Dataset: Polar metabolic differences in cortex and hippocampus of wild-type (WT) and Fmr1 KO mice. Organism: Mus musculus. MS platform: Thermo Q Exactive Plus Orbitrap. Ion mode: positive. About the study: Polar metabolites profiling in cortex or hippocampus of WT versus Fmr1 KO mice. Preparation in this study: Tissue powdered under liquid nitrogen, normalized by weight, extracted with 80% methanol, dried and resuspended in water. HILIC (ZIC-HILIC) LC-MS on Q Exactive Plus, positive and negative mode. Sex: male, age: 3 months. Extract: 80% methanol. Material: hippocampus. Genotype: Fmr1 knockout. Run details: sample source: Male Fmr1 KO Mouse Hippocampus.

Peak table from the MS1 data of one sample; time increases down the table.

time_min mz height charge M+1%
3.60 341.397 6.7e4 - -
3.60 232.166 6.0e4 - -
3.60 358.233 4.6e4 - -
3.63 113.035 2.6e5 - -
3.63 236.028 2.1e5 - -
3.63 89.060 9.1e4 - -
3.63 212.105 8.3e4 - -
3.63 141.091 6.4e4 - -
3.63 171.185 6.3e4 - -
3.63 228.123 6.1e4 - -
3.63 343.295 6.0e4 - -
3.63 124.112 5.1e4 - -
3.63 131.962 4.7e4 - -
3.63 195.088 4.7e4 - -
3.63 138.091 4.6e4 - -
3.63 550.628 3.8e4 - -
3.65 284.196 2.5e5 - -
3.65 139.050 2.0e5 - -
3.65 149.060 6.1e4 - -
3.65 81.034 5.7e4 - -
3.65 219.185 3.4e4 - -
3.68 119.086 4.7e5 - -
3.68 121.040 2.7e5 - -
3.68 212.084 9.1e4 - -
3.68 273.070 7.3e4 - -
3.68 232.142 6.1e4 - -
3.70 240.102 1.3e5 - -
3.70 196.064 1.2e5 - -
3.70 377.145 6.6e4 - -
3.70 81.070 5.2e4 - -
3.70 566.550 4.9e4 - -
3.70 249.184 3.5e4 - -
3.73 278.038 4.7e5 - -
3.73 224.914 3.9e5 - -
3.73 105.954 3.7e5 - -
3.73 226.913 3.2e5 - -
3.73 290.074 2.1e5 - -
3.73 121.966 1.3e5 - -
3.73 286.958 1.1e5 - -
3.73 268.131 8.5e4 - -
